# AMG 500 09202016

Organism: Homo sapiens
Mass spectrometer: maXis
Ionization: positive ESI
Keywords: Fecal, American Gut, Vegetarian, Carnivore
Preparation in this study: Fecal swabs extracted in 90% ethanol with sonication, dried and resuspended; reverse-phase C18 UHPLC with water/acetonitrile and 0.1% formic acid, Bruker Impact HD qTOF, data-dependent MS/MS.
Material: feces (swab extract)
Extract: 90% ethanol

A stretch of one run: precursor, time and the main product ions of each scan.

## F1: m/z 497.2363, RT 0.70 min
120.082	2
251.081	2
265.146	1
437.235	12
438.247	6
439.242	2
453.198	4
495.138	2
495.241	100
497.235	84

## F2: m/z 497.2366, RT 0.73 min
127.085	2
251.078	2
254.985	2
293.044	2
437.233	12
438.235	6
440.348	1
495.171	3
495.240	100
497.234	55

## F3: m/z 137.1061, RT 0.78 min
79.016	10
88.024	10
97.028	13
107.048	6
109.052	8
113.037	9
118.060	9
122.074	12
134.050	4
137.107	100

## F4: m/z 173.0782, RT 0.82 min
84.959	13
113.034	10
132.043	10
132.101	16
138.097	10
154.966	9
155.976	9
170.076	9
171.028	10
173.079	100

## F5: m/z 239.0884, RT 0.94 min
84.077	7
89.058	13
164.103	8
168.992	8
181.043	8
192.099	7
192.965	11
193.935	7
209.998	11
239.086	100

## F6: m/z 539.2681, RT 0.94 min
121.086	2
123.091	2
225.065	2
462.982	2
481.261	15
482.257	2
483.276	2
537.236	3
537.281	3
539.266	100

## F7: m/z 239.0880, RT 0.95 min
84.077	13
129.103	11
149.075	11
163.030	12
170.926	17
196.064	10
198.019	9
211.018	12
221.169	15
239.085	100

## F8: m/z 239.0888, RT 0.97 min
105.072	28
113.958	14
135.044	18
138.118	14
141.099	23
202.959	16
203.058	14
230.148	17
235.050	16
239.090	100

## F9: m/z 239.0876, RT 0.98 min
84.071	12
84.959	10
86.095	8
89.058	32
102.055	9
170.929	7
178.949	10
191.037	9
206.091	14
239.088	100

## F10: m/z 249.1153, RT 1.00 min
95.017	9
124.101	10
145.012	15
178.165	13
181.038	22
183.081	13
206.128	11
207.069	13
241.160	10
249.114	100

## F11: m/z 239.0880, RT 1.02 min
86.095	11
114.966	10
116.072	9
153.074	6
159.011	6
187.930	13
193.006	7
204.941	16
210.098	7
239.087	100

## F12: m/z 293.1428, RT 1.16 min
123.105	8
136.073	12
139.112	8
143.092	8
181.038	10
233.068	8
237.030	9
269.142	8
277.097	8
293.142	100

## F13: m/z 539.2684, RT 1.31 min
108.085	2
310.176	4
312.207	2
435.232	2
481.264	14
482.272	3
482.307	3
496.895	2
537.241	3
539.268	100

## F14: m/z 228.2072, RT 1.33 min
74.944	13
107.085	12
117.934	12
118.985	12
146.963	11
159.970	36
181.948	100
186.955	22
197.912	13
204.966	28

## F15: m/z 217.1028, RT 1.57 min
86.095	72
90.053	76
112.974	70
130.061	65
131.044	56
131.975	59
135.947	57
163.973	74
175.963	57
180.053	100

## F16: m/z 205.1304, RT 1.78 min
145.924	6
151.086	7
158.077	9
164.078	11
178.120	25
205.132	100

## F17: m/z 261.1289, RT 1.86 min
163.075	14
190.065	16
201.110	12
204.011	16
209.033	16
213.954	22
228.050	14
241.186	11
254.945	14
261.130	100

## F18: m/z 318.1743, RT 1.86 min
86.093	84
159.058	82
159.088	92
195.072	82
196.181	76
203.126	73
301.133	80
302.158	78
305.040	80
316.179	100

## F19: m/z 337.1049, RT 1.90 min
80.053	20
124.076	20
124.103	25
142.124	19
185.116	18
232.087	18
279.862	18
290.151	22
313.359	19
337.104	100

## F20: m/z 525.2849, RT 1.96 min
76.029	5
116.075	7
143.950	7
215.072	6
293.881	6
366.230	5
422.214	7
458.172	6
523.278	20
525.288	100

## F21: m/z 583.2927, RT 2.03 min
130.067	5
251.076	6
407.184	7
435.242	6
447.254	7
481.267	8
496.607	6
525.292	25
529.536	6
583.297	100

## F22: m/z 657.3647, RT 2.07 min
89.057	1
167.009	2
179.049	1
231.087	1
348.182	1
425.516	1
492.568	1
509.693	1
641.897	1
657.368	100

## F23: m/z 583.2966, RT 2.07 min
130.070	4
205.033	4
366.254	5
375.225	4
403.392	4
463.077	4
525.286	11
526.296	8
531.215	5
583.291	100

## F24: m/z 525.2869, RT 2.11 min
142.048	4
232.027	5
249.050	5
373.177	5
390.709	6
419.207	4
456.349	5
507.114	7
523.285	12
525.288	100

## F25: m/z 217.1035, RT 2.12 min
100.990	9
118.087	9
125.990	14
127.126	12
132.959	14
133.021	8
140.996	13
146.955	10
179.060	11
217.105	100

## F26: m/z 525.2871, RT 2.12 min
115.068	6
199.142	5
228.003	5
229.125	9
313.060	6
342.932	5
456.921	5
502.128	6
523.276	63
525.289	100

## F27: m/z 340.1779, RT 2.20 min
81.068	3
89.060	8
133.081	8
134.090	3
158.086	3
170.091	4
276.142	3
338.109	3
338.174	4
340.178	100

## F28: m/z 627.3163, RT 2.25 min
126.091	2
196.070	2
250.121	2
319.127	2
497.219	2
569.308	7
583.331	2
585.277	2
586.304	2
627.318	100

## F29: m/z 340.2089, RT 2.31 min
89.059	76
102.067	46
111.072	18
133.084	100
134.088	22
146.096	16
164.108	27
177.111	24
195.127	15
285.106	15

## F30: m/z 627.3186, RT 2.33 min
319.143	1
438.847	1
496.763	1
539.266	3
551.309	1
569.317	9
570.321	2
611.336	2
625.736	2
627.319	100
